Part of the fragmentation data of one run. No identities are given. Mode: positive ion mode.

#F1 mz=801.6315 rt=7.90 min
peak_mz  RA
293.178  100
294.181  8
311.187  30
312.188  6
473.269  10
547.401  78
548.406  33
550.407  6
565.415  12
799.489  6

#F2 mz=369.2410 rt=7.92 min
peak_mz  RA
109.062  5
137.060  5
291.200  4
293.176  4
299.198  13
313.181  5
325.213  6
327.228  26
328.231  10
369.240  100

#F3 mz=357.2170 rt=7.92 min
peak_mz  RA
145.071  11
147.077  9
217.151  9
295.179  12
299.195  14
314.182  10
321.240  38
336.218  11
355.277  36
357.216  100

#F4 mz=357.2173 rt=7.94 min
peak_mz  RA
148.090  6
172.085  5
203.105  5
207.207  5
232.115  5
277.144  5
321.240  28
322.240  7
355.279  26
357.215  100

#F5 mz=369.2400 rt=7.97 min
peak_mz  RA
116.964  5
147.081  5
151.008  6
155.046  6
281.186  6
283.884  6
299.190  19
367.185  7
367.224  9
369.239  100

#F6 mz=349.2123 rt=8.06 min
peak_mz  RA
133.097  7
151.099  4
185.140  4
199.145  4
249.224  4
287.195  3
308.190  4
346.239  5
347.259  6
349.209  100

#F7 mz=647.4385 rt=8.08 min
peak_mz  RA
275.190  7
317.030  5
328.212  5
343.192  100
344.197  34
345.194  7
345.236  12
348.347  6
361.204  12
361.243  6

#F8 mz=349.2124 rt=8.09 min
peak_mz  RA
115.039  5
171.115  4
183.101  5
186.087  4
195.124  5
285.782  4
306.250  7
347.183  6
347.252  4
349.209  100

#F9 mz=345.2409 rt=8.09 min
peak_mz  RA
121.017  5
145.102  5
163.080  5
173.133  5
191.075  5
303.293  5
327.134  5
343.194  35
343.280  5
345.237  100

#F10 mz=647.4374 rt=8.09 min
peak_mz  RA
105.067  10
149.138  10
261.108  10
324.300  9
327.217  10
328.222  10
343.193  100
344.194  13
361.198  12
447.911  10

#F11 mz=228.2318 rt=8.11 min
peak_mz  RA
128.035  8
144.960  6
146.934  6
157.072  7
158.962  12
163.939  6
186.954  10
190.091  7
200.972  7
228.231  100

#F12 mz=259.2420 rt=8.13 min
peak_mz  RA
149.133  36
150.131  22
198.124  23
199.111  27
203.178  24
228.233  24
257.100  100
257.137  41
257.264  29
259.240  32

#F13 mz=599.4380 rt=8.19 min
peak_mz  RA
178.054  5
205.061  6
227.054  5
287.195  9
319.192  100
320.197  22
337.203  52
338.205  8
356.219  5
561.422  6

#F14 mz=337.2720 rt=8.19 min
peak_mz  RA
140.983  8
170.996  7
184.992  8
199.024  6
227.180  6
239.062  7
245.225  7
334.141  7
335.165  16
337.269  100

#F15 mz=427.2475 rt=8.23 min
peak_mz  RA
226.949  13
301.145  22
315.114  13
340.218  13
357.899  10
387.185  9
387.318  10
424.226  10
425.280  13
427.247  100

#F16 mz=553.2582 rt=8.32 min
peak_mz  RA
121.103  6
246.045  7
253.190  6
325.269  7
419.175  10
427.176  6
550.304  10
551.264  6
551.347  16
553.256  100

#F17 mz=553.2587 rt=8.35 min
peak_mz  RA
130.159  3
131.101  3
226.944  4
259.173  3
364.238  3
420.881  3
425.035  3
524.382  3
551.357  15
553.256  100

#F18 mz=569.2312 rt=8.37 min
peak_mz  RA
158.962  10
226.959  8
283.178  8
307.908  10
320.160  11
362.924  13
370.184  9
566.379  9
567.290  14
569.231  100

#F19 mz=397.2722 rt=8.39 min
peak_mz  RA
95.079  7
158.094  7
175.022  7
188.099  8
270.148  7
289.178  8
325.202  7
357.203  10
395.256  30
397.270  100

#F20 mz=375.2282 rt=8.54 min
peak_mz  RA
156.134  22
172.199  8
200.157  8
209.080  6
224.113  6
257.109  6
257.192  6
334.989  7
360.173  7
375.225  100

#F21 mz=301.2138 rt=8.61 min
peak_mz  RA
105.063  11
215.143  10
215.804  10
221.878  11
227.084  10
257.237  11
258.255  20
268.211  11
281.916  10
301.212  100

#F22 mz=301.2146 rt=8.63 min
peak_mz  RA
88.901  2
170.098  3
239.148  3
252.768  2
257.247  3
258.250  8
299.117  3
299.184  4
299.316  6
301.212  100

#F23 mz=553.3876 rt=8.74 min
peak_mz  RA
217.119  12
229.114  12
257.240  16
259.174  10
285.183  10
295.192  11
301.208  100
404.339  17
551.354  17
553.382  17

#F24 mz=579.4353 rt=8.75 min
peak_mz  RA
164.921  8
221.137  7
239.246  6
301.209  100
302.212  24
303.219  8
563.412  9
577.310  7
577.412  8
579.431  86

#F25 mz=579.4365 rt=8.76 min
peak_mz  RA
205.047  3
301.210  100
302.213  11
303.217  3
309.050  3
320.876  4
378.242  5
425.285  4
577.352  5
579.431  69

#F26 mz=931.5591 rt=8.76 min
peak_mz  RA
204.115  13
229.118  19
295.129  17
363.185  16
364.192  17
378.172  19
427.233  15
567.264  12
645.406  14
931.546  100

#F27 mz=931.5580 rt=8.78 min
peak_mz  RA
245.147  8
295.123  13
301.212  8
309.141  9
363.189  13
531.292  7
927.543  12
929.521  18
929.576  13
931.552  100

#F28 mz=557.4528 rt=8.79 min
peak_mz  RA
194.124  9
219.866  9
301.209  100
302.214  25
303.219  14
314.222  12
329.211  9
343.114  9
522.368  9
555.369  11

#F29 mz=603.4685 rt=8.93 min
peak_mz  RA
278.199  9
305.122  9
321.208  100
322.210  19
339.215  66
340.224  19
357.228  10
551.368  12
601.367  13
603.460  21

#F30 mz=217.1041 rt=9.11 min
peak_mz  RA
124.120  8
148.941  6
151.143  5
159.964  7
162.976  6
166.104  7
195.881  11
215.082  5
215.133  10
217.103  100

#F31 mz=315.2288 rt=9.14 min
peak_mz  RA
137.127  7
215.161  6
235.130  5
271.265  7
272.264  19
273.269  6
285.117  5
313.170  7
313.277  5
315.227  100

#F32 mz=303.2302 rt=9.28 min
peak_mz  RA
137.116  6
181.103  5
227.166  6
259.961  5
262.893  7
283.191  6
301.125  36
301.220  6
301.286  6
303.226  100

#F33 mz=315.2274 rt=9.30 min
peak_mz  RA
96.085  6
186.125  5
234.121  7
254.252  12
271.259  10
272.265  7
313.134  6
313.204  10
313.323  6
315.225  100

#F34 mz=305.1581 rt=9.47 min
peak_mz  RA
141.052  7
171.112  7
237.734  8
238.905  6
255.217  8
261.890  7
263.122  7
267.863  7
303.106  8
305.156  100

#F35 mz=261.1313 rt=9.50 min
peak_mz  RA
107.068  6
184.059  8
220.049  5
259.087  6
259.282  10
261.129  100

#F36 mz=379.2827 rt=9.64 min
peak_mz  RA
98.980  5
149.019  5
188.098  5
226.949  6
244.941  5
266.818  5
345.274  5
377.142  5
377.200  10
379.280  100

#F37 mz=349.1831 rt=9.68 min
peak_mz  RA
91.034  8
208.062  6
218.167  8
273.179  7
311.125  6
323.129  7
331.251  6
347.217  9
347.257  9
349.181  100

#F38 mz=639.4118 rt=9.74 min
peak_mz  RA
197.047  11
227.949  9
265.958  13
315.172  10
422.233  10
455.300  10
569.317  19
636.180  12
637.470  10
639.407  100

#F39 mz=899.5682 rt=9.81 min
peak_mz  RA
229.117  12
259.166  14
295.131  14
363.188  15
463.240  11
522.589  10
527.316  15
531.311  12
897.519  19
899.562  100

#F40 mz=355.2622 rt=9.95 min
peak_mz  RA
176.116  5
226.955  11
276.121  5
286.314  6
288.918  12
311.290  5
313.285  5
336.255  6
352.355  5
355.262  100

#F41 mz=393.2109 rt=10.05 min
peak_mz  RA
149.021  19
150.024  6
167.031  5
168.036  7
311.118  6
353.036  6
362.190  6
391.156  6
391.194  10
393.207  100

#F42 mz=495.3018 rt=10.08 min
peak_mz  RA
158.960  6
226.948  15
288.920  3
362.925  3
413.275  6
414.268  6
453.483  3
463.281  3
493.405  3
495.298  100

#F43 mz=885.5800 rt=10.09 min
peak_mz  RA
413.265  38
414.266  9
415.273  3
494.567  7
495.298  100
496.301  30
497.304  6
885.580  6

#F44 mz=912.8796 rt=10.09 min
peak_mz  RA
413.268  7
520.260  7
522.595  100
523.600  42
524.603  11

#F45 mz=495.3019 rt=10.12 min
peak_mz  RA
108.079  15
132.990  6
226.949  10
242.242  6
363.809  7
409.182  6
414.270  11
415.273  8
417.307  6
495.297  100

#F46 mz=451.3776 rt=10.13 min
peak_mz  RA
301.139  4
413.264  100
414.267  16
451.375  14

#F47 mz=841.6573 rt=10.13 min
peak_mz  RA
226.948  13
413.264  100
414.266  30
430.915  7
451.376  64
452.376  20
455.301  8
498.900  7
566.895  8
702.860  7

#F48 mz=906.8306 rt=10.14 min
peak_mz  RA
158.965  9
226.950  36
413.273  16
522.595  100
523.593  9
634.859  11
702.864  11
770.849  9
903.582  9
904.574  12

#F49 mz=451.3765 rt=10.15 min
peak_mz  RA
142.935  7
171.006  7
256.255  11
413.264  74
414.266  13
419.251  8
436.211  7
448.741  9
449.204  7
451.374  100

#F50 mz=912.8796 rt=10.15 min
peak_mz  RA
170.998  5
226.948  15
413.268  6
430.914  8
522.595  100
523.599  63
524.599  15
847.751  5
849.490  5
878.012  5

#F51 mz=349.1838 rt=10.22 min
peak_mz  RA
97.097  8
135.114  7
151.099  7
185.032  7
203.253  8
291.181  7
336.923  7
347.162  12
347.249  7
349.181  100

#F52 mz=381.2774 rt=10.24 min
peak_mz  RA
106.953  6
175.952  7
237.872  8
246.989  6
310.108  7
322.675  6
352.031  6
353.122  6
363.088  6
381.275  100

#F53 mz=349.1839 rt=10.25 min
peak_mz  RA
177.171  8
277.058  9
283.044  9
347.161  18
347.251  7
349.183  100

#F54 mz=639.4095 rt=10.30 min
peak_mz  RA
265.961  13
348.329  10
391.191  12
525.389  10
556.372  10
570.317  14
571.306  12
591.311  11
606.891  12
639.407  100

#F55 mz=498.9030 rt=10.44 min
peak_mz  RA
158.960  14
159.964  15
226.951  100
294.939  21
362.922  17
363.921  11
409.276  9
463.766  17
495.570  11
496.375  13

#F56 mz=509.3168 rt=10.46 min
peak_mz  RA
171.060  6
259.281  5
421.215  6
434.704  6
442.304  7
463.877  6
470.260  6
507.324  71
507.808  18
509.316  100

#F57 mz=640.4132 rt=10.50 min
peak_mz  RA
184.889  13
268.962  13
298.970  12
314.975  14
403.258  15
440.153  12
593.250  12
638.406  16
638.451  18
640.408  100

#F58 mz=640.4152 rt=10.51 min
peak_mz  RA
159.970  19
226.953  27
229.953  21
326.783  20
345.213  19
569.323  25
570.316  25
631.366  20
638.469  20
640.407  100

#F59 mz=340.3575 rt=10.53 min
peak_mz  RA
134.999  4
147.060  4
163.099  4
166.946  5
201.037  3
240.051  4
271.126  3
338.178  4
338.203  3
340.356  100

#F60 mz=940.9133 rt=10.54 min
peak_mz  RA
123.045  6
226.950  11
265.960  7
294.936  5
362.924  6
521.206  5
522.594  100
523.535  6
523.597  36
524.611  13

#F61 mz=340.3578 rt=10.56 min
peak_mz  RA
111.080  6
144.142  4
153.837  4
184.892  5
270.338  4
273.140  5
318.122  4
334.331  4
338.254  4
340.357  100

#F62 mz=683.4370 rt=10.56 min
peak_mz  RA
158.961  7
200.947  7
226.951  12
320.865  8
347.204  7
378.905  7
410.944  7
481.881  7
613.350  11
683.433  100

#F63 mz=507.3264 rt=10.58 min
peak_mz  RA
291.256  11
321.864  11
346.787  11
418.837  11
437.235  23
441.295  46
476.308  12
504.505  14
505.326  18
507.325  100

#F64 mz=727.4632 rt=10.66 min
peak_mz  RA
226.950  18
252.880  12
267.964  8
303.977  8
311.176  8
320.865  11
592.808  9
685.436  17
725.433  9
727.461  100

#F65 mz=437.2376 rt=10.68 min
peak_mz  RA
124.133  6
242.291  6
253.091  6
320.860  19
346.792  6
434.147  6
434.292  6
434.753  6
435.141  6
437.234  100

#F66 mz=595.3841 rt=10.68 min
peak_mz  RA
90.973  10
173.072  12
186.883  9
189.077  9
226.948  15
332.186  10
461.804  9
593.352  11
593.400  12
595.377  100

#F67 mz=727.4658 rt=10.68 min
peak_mz  RA
226.950  58
252.870  70
311.216  59
320.863  100
524.826  61
558.396  55
657.351  55
685.429  84
686.427  58
725.401  72

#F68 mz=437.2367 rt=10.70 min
peak_mz  RA
129.981  6
145.101  6
184.891  15
252.873  7
374.153  6
388.849  8
434.273  7
435.221  6
435.280  10
437.233  100

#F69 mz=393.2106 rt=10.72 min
peak_mz  RA
120.989  6
227.034  5
228.097  6
248.098  6
284.073  5
284.801  6
377.329  5
390.156  5
391.207  11
393.207  100

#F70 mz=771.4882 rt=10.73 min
peak_mz  RA
158.962  21
226.952  100
362.923  21
430.917  18
498.903  20
499.906  12
566.880  20
704.616  23
767.541  12
771.478  90

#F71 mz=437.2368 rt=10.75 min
peak_mz  RA
102.140  7
124.140  7
134.018  7
211.942  7
266.250  7
280.092  7
406.731  6
434.256  7
435.279  6
437.234  100

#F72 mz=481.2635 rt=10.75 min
peak_mz  RA
98.084  9
283.048  8
283.175  8
411.235  9
441.299  100
442.299  41
451.237  9
478.049  9
479.468  10
481.263  97

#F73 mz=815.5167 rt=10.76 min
peak_mz  RA
213.181  11
226.952  21
381.280  13
522.589  14
608.881  11
609.790  13
609.881  12
811.739  11
813.653  16
815.512  100

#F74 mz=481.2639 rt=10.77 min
peak_mz  RA
166.086  7
169.158  8
204.117  8
243.971  7
283.161  7
441.296  87
441.342  7
442.302  28
479.242  8
481.262  100

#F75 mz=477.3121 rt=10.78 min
peak_mz  RA
87.040  52
205.045  57
270.980  100
343.140  50
436.947  54
441.763  55
459.279  65
474.353  77
475.269  87
475.308  57

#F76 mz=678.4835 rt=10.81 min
peak_mz  RA
200.946  49
226.950  82
257.105  79
375.183  50
430.913  68
442.896  53
613.345  76
658.741  43
664.464  47
678.477  100

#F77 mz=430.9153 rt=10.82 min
peak_mz  RA
158.961  28
184.881  9
224.814  14
226.950  100
227.959  9
250.890  9
369.793  8
383.287  10
429.210  15
429.317  27

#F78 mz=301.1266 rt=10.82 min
peak_mz  RA
157.042  7
203.100  8
212.954  9
229.077  10
232.980  8
252.870  14
283.174  18
299.241  9
299.311  9
301.124  100

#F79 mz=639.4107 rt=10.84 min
peak_mz  RA
129.995  11
198.921  9
283.264  16
432.921  14
436.951  12
569.311  24
569.918  10
570.310  21
637.368  12
639.408  100

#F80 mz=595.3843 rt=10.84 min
peak_mz  RA
158.964  10
184.885  15
226.950  15
321.879  10
362.926  16
419.220  10
525.283  23
569.466  10
593.377  16
595.381  100

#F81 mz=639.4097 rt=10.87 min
peak_mz  RA
162.015  8
226.948  12
227.952  8
258.164  10
431.204  8
479.367  7
605.895  8
636.912  8
637.656  8
639.407  100

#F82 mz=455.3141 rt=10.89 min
peak_mz  RA
122.097  3
252.879  3
253.076  3
254.877  4
315.160  3
387.860  3
413.262  3
452.294  3
453.297  4
455.310  100

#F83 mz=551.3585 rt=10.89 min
peak_mz  RA
122.093  11
129.988  14
254.134  12
287.145  19
309.169  12
481.253  15
548.331  11
549.322  15
549.436  12
551.353  100

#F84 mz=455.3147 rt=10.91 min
peak_mz  RA
254.144  5
275.104  5
320.867  4
330.178  4
385.180  4
414.269  5
421.220  4
453.219  7
453.284  5
455.312  100

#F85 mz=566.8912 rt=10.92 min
peak_mz  RA
158.962  33
226.949  100
294.938  25
362.926  71
363.925  18
430.916  31
431.914  22
529.325  20
530.365  16
565.361  29

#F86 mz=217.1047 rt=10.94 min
peak_mz  RA
96.060  4
149.062  3
172.074  3
186.114  4
204.122  4
215.126  13
217.103  100

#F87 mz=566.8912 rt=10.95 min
peak_mz  RA
158.963  30
226.948  100
294.935  33
357.150  13
362.923  71
430.912  23
549.575  16
555.765  13
563.371  13
565.367  16

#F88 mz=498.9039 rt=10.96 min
peak_mz  RA
158.962  10
226.950  100
320.853  6
362.927  33
388.844  9
455.311  33
456.315  18
495.566  5
496.561  5
497.233  10

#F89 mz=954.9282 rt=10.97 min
peak_mz  RA
158.964  8
226.950  14
265.960  6
326.947  7
430.905  12
438.494  8
455.304  12
522.593  100
523.598  41
524.596  15

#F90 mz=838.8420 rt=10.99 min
peak_mz  RA
226.949  100
227.952  19
430.912  28
566.887  27
567.883  16
634.877  35
702.863  61
705.616  24
770.840  16
770.883  17

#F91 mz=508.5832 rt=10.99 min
peak_mz  RA
156.076  12
304.974  14
307.094  11
433.754  13
437.237  11
441.297  19
473.377  13
492.547  16
506.560  12
508.576  100

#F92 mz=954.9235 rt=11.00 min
peak_mz  RA
226.950  25
305.165  7
333.828  8
380.926  7
430.923  18
522.596  100
523.596  63
524.603  11
601.387  8
951.535  10

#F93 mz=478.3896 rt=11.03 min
peak_mz  RA
133.051  34
141.161  48
210.117  31
293.178  37
395.129  34
416.274  32
441.303  100
446.786  34
476.299  38
476.377  32

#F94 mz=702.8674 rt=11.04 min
peak_mz  RA
105.995  14
158.961  45
226.948  100
271.083  28
362.924  26
388.851  12
430.910  73
469.914  17
498.897  15
700.531  12

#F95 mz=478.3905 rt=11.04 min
peak_mz  RA
149.023  50
178.115  50
266.094  49
287.892  63
419.236  49
441.291  100
459.271  52
475.336  59
475.448  48
476.299  54

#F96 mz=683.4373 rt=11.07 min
peak_mz  RA
90.979  7
226.946  16
255.924  7
265.270  8
282.281  6
537.923  6
651.416  7
663.454  9
680.428  9
683.435  100

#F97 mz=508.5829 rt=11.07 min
peak_mz  RA
226.953  9
254.274  9
304.978  9
437.235  9
441.301  19
442.306  8
472.283  7
506.220  9
506.533  12
508.579  100

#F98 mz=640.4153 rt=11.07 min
peak_mz  RA
158.964  17
226.954  26
265.973  24
266.978  16
284.268  23
362.925  22
569.325  17
637.410  20
637.486  22
640.410  100

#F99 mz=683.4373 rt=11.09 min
peak_mz  RA
158.964  6
226.950  6
367.139  8
421.878  6
482.769  6
502.885  6
614.387  6
664.624  7
681.406  8
683.436  100

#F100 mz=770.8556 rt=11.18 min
peak_mz  RA
226.950  100
362.925  79
430.914  33
498.901  70
566.892  46
634.874  44
702.860  59
704.633  22
769.347  22
770.848  22

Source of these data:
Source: Cyanobacteria
Acquired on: maXis
Preparation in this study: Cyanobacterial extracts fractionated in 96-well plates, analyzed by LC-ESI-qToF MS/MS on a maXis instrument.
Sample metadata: method: LC-ESI-qToF MS/MS, maXis
Project: Cyanobacteria
MassIVE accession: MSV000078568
